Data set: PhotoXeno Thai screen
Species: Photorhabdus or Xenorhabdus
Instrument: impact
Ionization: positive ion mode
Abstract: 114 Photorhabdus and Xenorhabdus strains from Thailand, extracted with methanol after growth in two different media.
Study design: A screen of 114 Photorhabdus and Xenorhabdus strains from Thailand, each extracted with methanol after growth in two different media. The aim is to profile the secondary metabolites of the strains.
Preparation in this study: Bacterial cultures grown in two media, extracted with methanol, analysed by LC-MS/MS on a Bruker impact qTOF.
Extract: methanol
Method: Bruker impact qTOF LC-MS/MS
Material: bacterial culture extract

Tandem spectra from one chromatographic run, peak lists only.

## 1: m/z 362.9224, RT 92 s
100.0736 1
102.1271 3
110.0707 3
116.0705 1
128.0828 3
136.0731 2
144.0393 2
146.0619 1
158.0929 2
158.9642 100
159.9646 5
160.9674 2
164.1112 2
172.0934 5
175.0336 20
175.0687 1
179.1185 3
193.1345 1
197.1306 2
211.1350 1
214.1058 2
226.9512 35
226.9807 2
231.1134 3
235.0024 2
239.1514 1
253.1292 2
298.1145 4

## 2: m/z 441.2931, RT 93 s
102.1261 3
128.0698 6
130.0491 10
133.0608 6
147.0755 18
169.1342 6
173.1279 5
175.0335 66
185.1657 14
213.0878 9
213.1232 4
213.1585 3
215.1142 22
215.1356 3
216.1185 4
227.1019 4
230.1134 100
231.1124 37
232.1151 7
244.1290 37
245.1303 3
247.1062 4
249.1201 8
250.1221 4
273.0811 5
305.0534 3
315.1588 4
441.2978 38

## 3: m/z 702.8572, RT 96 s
112.0871 2
175.0339 100
176.0373 10
187.1060 3
244.1282 4
250.1271 2
251.1012 9
273.0823 25
298.1130 2
327.0786 7
328.0850 3
378.1278 4
425.1257 30
426.1323 4
441.2955 5
447.1086 3
464.1052 2
476.2480 6
477.1956 26
477.2495 5
478.2003 11
479.1256 10
480.1253 3
569.2996 5
574.2065 3
577.1683 6
618.1732 3
700.3099 3

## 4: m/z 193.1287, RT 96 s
105.0688 6
106.0639 8
107.0712 3
108.0798 10
118.0644 5
120.0801 11
121.0863 3
122.0590 12
122.0953 3
132.0801 6
133.0767 4
134.0592 5
134.0847 9
135.0669 4
136.0744 5
136.1111 17
146.0960 3
148.0750 8
148.1117 9
150.0907 56
151.0938 6
151.1220 4
161.1071 8
162.1150 21
164.1070 100
165.1102 10
176.1068 22
177.1093 3

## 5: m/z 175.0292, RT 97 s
95.0597 2
96.0432 3
101.0018 2
103.0530 3
106.0641 2
109.0757 4
110.0589 100
111.0619 3
118.0637 3
120.0804 3
121.0752 5
122.0957 3
123.0550 2
123.0907 2
128.0483 4
130.0652 10
131.0671 3
132.0428 2
132.0791 3
133.0753 3
134.0962 3
135.0928 3
148.1122 2
149.1066 23
150.0932 5
151.0865 2
151.1227 5
161.1091 4

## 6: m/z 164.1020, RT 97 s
95.0697 13
96.0786 9
106.0640 35
107.0713 14
108.0800 65
109.0507 12
109.0827 10
115.0539 9
116.0494 11
117.0597 8
118.0649 12
120.0800 73
121.0642 8
121.0870 26
122.0587 22
122.0950 9
130.0647 10
131.0739 9
134.0606 10
134.0959 81
135.0663 9
135.1000 14
136.0750 30
136.1110 100
137.1135 11
144.0795 10
149.0814 15
150.0910 33

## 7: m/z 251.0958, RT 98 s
96.0793 15
98.0597 15
102.1273 44
108.0804 14
110.0708 35
112.0748 67
115.0532 18
120.0802 23
124.0744 13
129.1009 19
130.0665 20
135.0912 15
142.0696 14
148.0746 28
149.1066 51
152.0312 37
158.0591 24
161.1077 14
164.1076 20
175.0344 100
176.1064 46
177.1056 15
177.1364 22
193.1343 18
204.1450 20
247.2008 38
249.1214 35
249.2081 78

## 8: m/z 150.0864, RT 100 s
95.0493 13
95.0599 11
97.0508 7
103.0535 36
106.0652 24
107.0454 7
107.0600 20
107.0721 10
108.0774 9
109.0512 17
117.0570 36
118.0644 14
120.0798 18
121.0600 8
121.0751 19
121.0945 8
122.0591 76
122.0821 21
122.0946 31
123.0630 11
123.0913 29
124.0815 9
134.0583 21
135.0942 18
147.0914 7
148.0758 9
148.1136 8
150.0903 100

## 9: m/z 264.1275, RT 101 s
96.0429 4
97.9686 4
98.0587 26
107.0480 100
108.0513 8
110.0705 6
113.0702 10
113.9611 2
119.0488 7
120.0799 3
126.0539 2
129.1015 6
130.0860 6
133.0304 2
136.0750 50
137.0773 5
147.0434 5
147.1120 6
153.0638 2
154.0729 19
155.0807 11
156.0834 2
157.1322 5
188.1064 3
233.1289 2
244.1655 7
245.1663 2
261.1248 4

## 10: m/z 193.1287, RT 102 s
103.0533 3
105.0687 6
106.0640 8
108.0797 11
117.0567 3
118.0643 4
120.0800 9
121.0867 3
122.0592 12
122.0955 3
132.0802 6
133.0878 4
134.0596 5
134.0950 7
135.0668 3
136.0751 6
136.1116 17
146.0958 4
148.0754 8
148.1114 10
149.0820 3
150.0908 54
151.0943 5
151.1227 3
162.1155 7
164.1070 100
165.1102 11
176.1069 20

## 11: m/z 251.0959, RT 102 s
96.0793 23
101.0585 54
102.1264 34
110.0701 69
112.0746 96
118.0651 21
120.0787 19
124.0750 18
125.0692 17
129.1024 21
134.0963 21
148.0746 79
148.1119 22
150.0906 52
152.0307 53
156.0788 32
164.1078 23
175.0343 100
176.1066 57
177.1028 27
177.1395 26
178.1326 29
193.1357 19
194.1167 23
195.1109 19
231.1495 33
247.1959 19
249.1214 41

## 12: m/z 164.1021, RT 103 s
95.0674 12
96.0789 7
103.0528 7
104.0494 7
105.0484 7
106.0635 22
107.0723 9
108.0800 65
109.0519 9
109.0824 9
110.0965 9
118.0644 14
119.0712 8
120.0799 61
121.0870 22
122.0592 16
122.0947 9
132.0795 9
134.0598 11
134.0960 99
135.1002 16
136.0743 30
136.1113 100
137.1161 14
146.0958 15
149.0823 9
149.1087 7
150.0910 26

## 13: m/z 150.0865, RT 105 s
95.0469 9
95.0593 16
96.0449 7
103.0523 23
104.0477 13
105.0444 22
105.0674 11
106.0646 19
107.0483 11
107.0641 9
108.0434 11
109.0513 35
109.0743 10
115.0527 7
117.0562 38
118.0618 19
120.0802 12
121.0772 10
122.0595 100
122.0940 21
123.0622 19
123.0911 41
131.0495 9
132.0822 7
134.0587 22
134.0954 12
135.0680 11
135.0905 13

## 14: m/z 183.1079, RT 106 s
95.0606 2
96.0444 1
96.0793 2
100.0758 1
106.0637 2
107.0712 2
110.0590 100
110.0948 2
111.0622 17
112.0633 2
115.0536 4
117.0574 2
118.0654 2
120.0789 3
122.0951 4
133.0761 2
134.0958 2
136.0754 2
143.0731 2
144.0787 2
150.0920 4
151.1220 3
152.1254 2
159.0923 2
162.0925 1
162.1134 2
179.1179 44
180.1216 16

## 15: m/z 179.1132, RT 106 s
96.0434 1
104.0487 3
106.0643 2
108.0803 1
110.0592 100
110.0946 1
111.0628 6
117.0571 1
118.0644 1
120.0793 1
121.0759 2
122.0587 1
122.0953 3
130.0647 4
131.0687 1
132.0802 1
133.0769 1
134.0834 1
134.0945 2
135.0925 1
149.1066 11
150.0911 6
151.0877 3
151.1224 5
157.0763 1
161.1074 3
162.1151 2
177.1040 2

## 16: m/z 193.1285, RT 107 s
105.0686 6
106.0642 6
107.0714 3
108.0797 10
117.0567 3
118.0642 3
120.0802 10
121.0864 3
122.0592 12
122.0955 3
132.0800 6
133.0872 3
134.0594 5
134.0957 7
135.0667 3
136.0751 5
136.1114 16
146.0959 3
148.0750 8
148.1115 10
149.0819 3
150.0907 53
151.0942 6
151.1221 4
164.1069 100
165.1100 11
176.1070 18
177.1103 2

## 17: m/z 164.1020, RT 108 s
95.0685 11
96.0799 6
99.0540 6
104.0487 5
105.0424 5
106.0643 35
107.0718 16
108.0798 100
109.0832 9
110.0588 6
117.0569 6
118.0646 14
119.0847 5
120.0799 57
121.0880 20
122.0589 29
122.0941 14
134.0597 9
134.0958 96
135.0672 6
135.1014 8
136.0749 27
136.1115 98
137.1142 8
146.0953 6
148.0750 9
149.0839 6
150.0907 29

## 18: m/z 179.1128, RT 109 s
103.0534 1
104.0484 2
106.0642 3
110.0590 100
111.0622 6
118.0645 1
120.0804 2
121.0752 4
122.0951 3
130.0652 5
131.0684 1
132.0799 1
133.0760 1
134.0840 1
134.0944 2
135.0928 1
136.0748 1
137.0710 1
148.0992 1
149.1071 12
150.0911 7
151.0871 3
151.1220 6
161.1078 4
162.0909 1
162.1148 1
177.1021 1

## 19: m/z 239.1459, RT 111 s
96.0799 13
100.0743 22
106.0637 15
108.0800 24
110.0694 18
112.0753 20
120.0803 30
121.0753 38
122.0596 16
122.0953 51
129.0657 17
134.0968 18
141.1009 14
149.1069 36
150.0907 100
162.0910 81
164.1178 17
167.1174 40
177.1024 33
178.0863 66
179.1174 23
180.1021 24
192.1133 49
193.1337 25
194.1177 14
197.1280 39
209.1401 14
211.1450 21

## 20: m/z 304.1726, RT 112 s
98.0587 12
110.0702 27
120.0801 6
128.0699 100
129.0710 8
129.1016 16
130.0658 5
140.0689 14
141.0691 5
148.1119 5
156.0794 10
164.1070 6
172.0760 15
179.1183 28
180.1020 9
182.0963 23
183.0926 19
193.1320 5
194.0970 15
196.0755 5
200.1071 14
211.1229 35
212.1259 7
217.1339 9
245.1288 10
245.1664 5
252.0661 6
262.1918 6

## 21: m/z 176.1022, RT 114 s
95.0589 3
103.0529 4
104.0489 9
105.0686 6
106.0639 9
108.0790 3
110.0591 33
117.0566 7
118.0641 11
120.0796 10
121.0754 24
122.0958 4
128.0500 7
130.0646 14
132.0439 10
132.0797 9
133.0759 8
134.0959 9
135.0915 6
147.0918 5
148.0756 4
148.1007 9
149.0722 3
149.1070 100
150.1073 11
151.1228 3
157.0753 3
161.1070 26

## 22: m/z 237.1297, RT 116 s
95.0598 7
103.0528 11
106.0648 7
107.0489 7
108.0794 16
110.0704 50
112.0746 7
114.0903 7
120.0800 39
121.0755 8
122.0587 16
122.0959 40
123.0975 7
124.1115 9
135.0914 12
149.1068 29
150.0541 19
150.0905 100
151.0944 12
152.1062 7
162.0913 18
164.1182 9
166.1340 9
167.1177 48
177.1023 42
178.0858 61
192.1130 52
209.1397 11

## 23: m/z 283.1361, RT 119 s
96.0429 5
108.0795 16
110.0703 11
111.0543 7
112.0750 10
120.0795 11
124.0747 17
134.0957 15
136.0750 42
150.0909 6
152.1064 6
162.0913 100
163.0940 9
164.0706 27
165.0736 7
177.1023 5
179.1177 22
180.1021 34
191.0855 14
191.1543 35
192.0930 23
203.0841 5
220.0888 18
223.1076 12
239.1495 13
245.1284 5
263.1389 10
283.1403 18

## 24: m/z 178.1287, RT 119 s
104.0483 5
105.0426 4
105.0693 5
106.0642 14
107.0714 4
108.0800 5
110.0592 9
117.0565 6
118.0637 6
119.0596 4
120.0794 11
121.0749 32
122.0950 4
128.0496 4
130.0636 7
132.0796 11
133.0756 7
134.0591 4
134.0947 11
135.0915 6
144.0790 3
147.0914 6
148.0761 4
148.0984 15
149.1065 100
150.1071 9
161.1074 24
176.1067 11

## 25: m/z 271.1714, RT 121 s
98.0589 3
99.0905 8
100.0742 5
101.0588 6
103.0528 3
110.0702 5
120.0800 30
134.0961 3
136.1116 5
149.1066 4
150.0908 34
151.0937 3
151.1224 3
152.1062 9
164.1071 100
165.1092 10
176.1067 9
177.1036 3
179.1176 5
180.1021 6
193.1333 36
194.1353 5
197.1286 7
211.1441 6
212.1273 4
222.1237 3
231.1126 4
252.1129 2

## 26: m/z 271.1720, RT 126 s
99.0907 10
100.0749 5
101.0585 6
103.0534 6
110.0697 5
120.0800 68
124.1116 5
134.0959 5
136.1115 6
149.1064 7
150.0906 38
151.1222 4
152.1068 17
164.1071 100
165.1101 10
176.1064 11
177.1027 5
178.1335 4
179.1171 7
180.1015 10
193.1333 35
194.1334 4
197.1280 14
211.1451 4
212.1282 10
222.1236 6
231.1129 7
271.1758 7

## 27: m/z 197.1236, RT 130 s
98.0588 7
100.0745 6
105.0687 7
106.0646 7
108.0796 11
118.0639 6
120.0802 13
122.0593 12
124.1111 7
132.0797 7
133.0869 4
134.0595 6
134.0956 7
135.0661 5
136.0746 7
136.1113 17
137.1141 5
148.0750 8
148.1112 10
149.0809 5
150.0907 52
151.0941 14
151.1225 4
154.0729 13
164.1069 100
165.1100 28
176.1069 17
177.1101 4

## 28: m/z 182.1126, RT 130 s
95.0704 11
103.0530 5
105.0438 7
106.0641 53
107.0704 8
107.0835 6
108.0797 98
109.0826 10
115.0529 4
119.0854 7
120.0799 87
121.0873 98
122.0925 8
133.0770 7
134.0954 18
135.1013 8
136.1116 99
137.1143 9
148.0996 12
149.0823 8
149.1064 100
150.1093 17
161.1073 26
162.1109 5
164.1068 57
165.1097 7
178.1336 36
179.1377 10

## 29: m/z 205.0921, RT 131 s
96.0430 13
96.0786 6
103.0532 23
105.0683 9
106.0640 12
108.0797 10
110.0588 10
114.0413 6
117.0562 9
118.0634 7
120.0797 23
121.0746 40
122.0952 11
130.0653 7
136.0738 10
138.0536 7
149.0698 18
149.1071 13
160.0744 6
176.0577 9
176.1184 11
177.0660 14
177.1020 100
178.1059 12
188.0941 6
190.0728 10
190.1224 17
203.0818 6

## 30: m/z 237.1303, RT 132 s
96.0795 5
105.0689 4
106.0641 5
107.0594 4
108.0797 20
110.0704 6
120.0799 6
121.0745 6
122.0589 15
122.0956 44
124.1113 5
132.0795 4
135.0904 9
149.1066 33
150.0541 12
150.0907 100
151.0941 12
164.1179 10
166.1337 7
167.1177 49
168.1207 6
177.1021 52
178.0861 63
179.0888 9
192.1127 49
193.1164 5
209.1398 9
237.1343 6

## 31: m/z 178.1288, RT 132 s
104.0485 3
105.0439 3
106.0641 18
107.0700 3
108.0797 28
117.0564 3
118.0635 4
119.0599 5
119.0847 4
120.0798 30
121.0759 29
121.0863 26
122.0939 3
132.0799 6
133.0754 6
134.0956 11
135.0927 5
136.1112 25
144.0800 2
147.0908 3
148.0987 14
149.0831 3
149.1068 100
150.1089 11
161.1072 28
162.1109 3
164.1069 13
176.1087 3

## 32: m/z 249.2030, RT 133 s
96.0799 98
98.0590 60
103.0537 53
106.0640 25
110.0700 100
115.0533 34
118.0653 75
119.0698 51
120.0788 69
128.0670 27
129.0686 71
130.0691 34
131.0470 37
133.0873 27
143.0732 25
144.0799 26
149.1055 42
151.1210 33
156.0799 34
164.1074 31
172.1099 48
177.1379 49
184.1125 34
199.1224 26
200.1261 39
201.1391 62
206.0812 34
208.1119 65

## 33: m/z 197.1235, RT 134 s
98.0589 27
100.0745 11
105.0687 5
106.0642 7
108.0795 12
118.0644 4
120.0802 12
122.0591 13
124.1112 20
132.0801 7
134.0589 7
134.0953 8
136.0750 6
136.1112 18
137.1148 4
141.1379 7
148.0751 9
148.1112 12
150.0906 55
151.0939 12
151.1225 4
153.0652 6
154.0733 31
164.1069 100
165.1102 26
169.1336 13
176.1069 17
177.1104 6

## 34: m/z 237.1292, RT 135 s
105.0688 5
106.0637 6
108.0795 20
110.0707 7
120.0804 9
121.0755 7
122.0591 15
122.0954 43
123.0917 5
124.1114 7
132.0797 4
134.0594 4
135.0905 9
149.1067 38
150.0547 13
150.0907 87
151.0945 7
164.1187 9
166.1340 7
167.1176 45
177.1021 100
178.0861 63
179.0897 8
192.1133 44
193.1164 8
205.0979 8
209.1387 11
220.1079 4

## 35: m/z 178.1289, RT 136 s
104.0475 5
106.0639 44
107.0700 13
108.0797 84
109.0825 5
110.0591 12
118.0642 7
119.0840 10
120.0798 74
121.0874 78
122.0908 6
132.0796 6
133.0762 7
134.0954 25
135.0929 6
135.1000 6
136.0748 7
136.1115 78
147.0931 6
148.0751 5
148.0995 11
149.0840 6
149.1063 100
150.1097 10
151.1221 8
161.1077 21
164.1066 53
176.1083 6

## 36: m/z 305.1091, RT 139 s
110.0698 12
129.1017 14
134.9553 7
140.0695 10
145.0638 6
159.0669 6
169.0641 12
170.0597 18
171.0671 7
172.0757 100
173.0786 14
183.0788 9
185.0827 9
196.0751 16
198.0539 18
198.0901 12
200.0702 14
200.1065 82
201.1107 10
216.0648 6
217.1338 16
224.0703 10
226.0493 14
226.0858 35
243.1119 6
252.0654 31
269.0923 10
270.0759 20

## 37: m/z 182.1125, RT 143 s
95.0714 12
96.0789 5
103.0530 5
105.0430 8
106.0637 46
107.0705 9
107.0839 7
108.0796 98
109.0835 9
110.0590 50
117.0688 4
119.0849 13
120.0797 85
121.0875 98
122.0921 12
123.0911 10
134.0956 18
135.1022 9
136.0751 18
136.1113 100
137.1143 10
149.0834 13
151.0859 22
151.1225 26
164.1073 54
165.1103 7
179.1185 56
180.1216 12

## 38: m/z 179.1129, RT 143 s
95.0711 9
96.0791 8
103.0532 7
105.0431 8
106.0639 51
107.0706 11
108.0796 100
109.0820 7
110.0590 63
118.0643 8
119.0844 11
120.0799 81
121.0873 100
122.0941 9
123.0909 12
134.0958 29
135.1009 7
136.0750 22
136.1115 98
137.1148 10
149.0820 11
149.1072 6
150.0910 9
151.0857 30
151.1227 35
152.1264 6
164.1070 54
176.1102 6

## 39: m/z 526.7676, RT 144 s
106.0490 5
110.0704 14
129.1021 5
147.0755 8
187.1078 12
203.1019 66
204.1064 7
211.1450 8
215.1376 9
217.1178 10
223.1553 8
230.1503 8
244.1290 59
244.1656 12
251.1488 10
305.1126 4
312.1913 7
318.1666 4
341.2185 38
342.2212 6
343.2321 11
411.7241 5
424.7140 8
425.7244 5
474.2497 7
524.2523 6
525.2461 4
526.7733 100

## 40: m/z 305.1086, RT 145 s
141.0694 4
145.0642 8
159.0680 6
169.0647 8
170.0604 12
171.0666 5
172.0756 100
173.0791 12
183.0696 7
184.0760 4
185.0831 5
196.0757 17
198.0549 20
198.0909 9
200.0703 12
200.1068 75
201.1104 10
216.0652 6
217.1335 17
224.0345 5
224.0705 10
226.0496 14
226.0859 31
227.0904 5
252.0655 35
253.0689 6
269.0915 9
270.0757 21

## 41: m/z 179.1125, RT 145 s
95.0707 14
103.0529 7
105.0439 7
106.0640 49
107.0713 10
108.0797 100
109.0816 8
110.0590 59
117.0687 6
118.0636 5
119.0845 11
120.0800 80
121.0873 89
122.0932 12
123.0908 9
132.0792 6
134.0958 25
135.1018 8
136.0753 16
136.1112 89
137.1160 7
138.0779 5
149.0832 9
150.0905 8
151.0859 27
151.1222 36
164.1069 52
176.1153 5

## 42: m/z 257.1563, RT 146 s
98.0592 8
100.0745 2
103.0533 3
107.0479 24
110.0705 7
111.0545 2
113.0695 4
119.0494 2
120.0796 7
128.0713 18
129.1012 10
130.0497 3
130.0859 6
133.0099 5
136.0747 19
146.0919 44
147.0944 4
152.1054 3
154.0726 5
155.0804 6
170.0589 2
172.0754 5
198.1123 100
199.1150 9
200.1079 3
208.1114 3
242.0625 4
254.1172 3

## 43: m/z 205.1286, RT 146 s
99.0902 5
103.0523 15
105.0685 4
106.0641 26
110.0700 9
114.0427 5
115.0530 8
117.0566 49
118.0637 41
120.0799 36
130.0658 6
131.0573 4
131.0838 4
132.0788 10
133.0755 5
135.0909 9
144.0799 5
145.0754 20
146.0834 5
149.1059 6
159.0930 4
160.1119 54
161.1114 5
177.1015 5
185.1069 5
187.1227 100
188.1265 12
189.1005 4

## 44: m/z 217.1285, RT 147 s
103.0535 7
104.0481 5
106.0650 5
107.0467 5
107.0680 5
110.0701 18
115.0536 6
117.0682 6
118.0645 7
119.0480 6
120.0785 7
127.0534 5
132.0442 12
133.0686 5
134.0596 11
134.0962 5
143.0721 5
144.0455 6
146.0603 8
155.0574 5
159.0712 6
172.0764 29
173.0708 21
174.0773 21
187.0856 7
191.0837 7
200.1078 6
215.1178 100

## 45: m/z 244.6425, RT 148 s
96.0788 29
98.0226 12
98.0958 10
103.0537 46
110.0700 63
114.9952 24
115.0549 14
117.0555 12
118.0634 24
119.0714 11
120.0798 100
129.0695 21
129.1017 28
130.0647 33
130.0849 23
134.0956 13
135.0913 12
145.0620 10
147.1157 11
154.0718 15
156.0794 32
170.0579 16
184.1117 16
188.0688 11
201.1373 26
204.1246 13
207.1113 12
217.1310 12

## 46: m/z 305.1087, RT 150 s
145.0640 7
159.0680 5
169.0649 7
170.0601 12
172.0755 100
173.0790 11
183.0700 7
185.0830 5
196.0756 13
198.0549 19
198.0912 10
200.0704 14
200.1067 86
201.1099 12
216.0653 6
217.1334 22
224.0341 5
224.0707 9
226.0496 15
226.0859 35
227.0891 5
242.0443 5
243.1124 5
244.0604 5
252.0654 39
253.0688 7
269.0918 12
270.0760 27

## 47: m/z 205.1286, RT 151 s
99.0908 9
103.0533 3
106.0638 23
107.0480 4
110.0703 3
117.0563 54
118.0639 42
119.0664 4
120.0800 3
130.0638 3
131.0600 3
131.0848 6
132.0789 6
133.0749 8
134.0789 2
134.0964 2
135.0899 4
145.0752 17
146.0814 4
158.0865 3
159.0918 2
160.1120 50
161.1141 6
170.0946 2
186.1148 3
187.1225 100
188.1262 15
201.1381 4

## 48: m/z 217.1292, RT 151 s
103.0534 9
107.0479 14
108.0794 7
110.0704 13
117.0567 8
118.0630 11
120.0792 10
121.0763 6
127.0967 10
130.0657 13
132.0440 12
133.0520 10
134.0598 14
143.0717 7
144.0799 46
145.0800 8
146.0602 14
155.0599 6
170.0595 7
172.0760 10
173.0715 30
174.0790 23
185.0843 7
187.0865 7
189.1365 9
191.0851 9
215.1177 100
215.1510 13

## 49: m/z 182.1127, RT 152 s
95.0473 4
95.0709 10
96.0787 4
103.0526 4
105.0430 10
106.0641 54
107.0701 8
107.0846 5
108.0797 96
109.0822 9
110.0587 27
117.0691 4
119.0849 8
120.0798 93
121.0875 89
122.0921 10
123.0904 5
134.0962 19
135.1009 6
136.0756 9
136.1112 100
137.1145 9
149.0825 11
151.0855 9
151.1215 11
164.1068 64
165.1096 8
179.1180 30

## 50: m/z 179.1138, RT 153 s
95.0709 7
96.0791 4
103.0526 5
105.0441 6
106.0640 49
107.0710 10
107.0843 5
108.0795 100
109.0826 7
110.0591 32
118.0640 5
119.0846 8
120.0799 81
121.0875 80
122.0940 6
123.0903 6
134.0955 22
135.1027 7
136.0748 9
136.1111 82
137.1161 5
149.0831 11
150.0902 4
151.0860 13
151.1220 16
164.1070 51
165.1097 6
176.1105 4

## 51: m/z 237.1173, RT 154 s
96.0801 7
103.0528 10
106.0638 11
108.0814 11
110.0699 41
112.0856 7
114.0901 23
120.0808 12
121.0750 14
122.0948 12
129.1030 9
130.0657 9
132.0790 7
144.0435 9
146.0966 16
148.1115 25
149.1066 35
150.0917 20
162.0901 10
163.1232 16
167.1199 9
175.1202 7
177.1021 100
178.0855 14
178.1063 11
191.1194 7
191.1540 23
235.1801 9
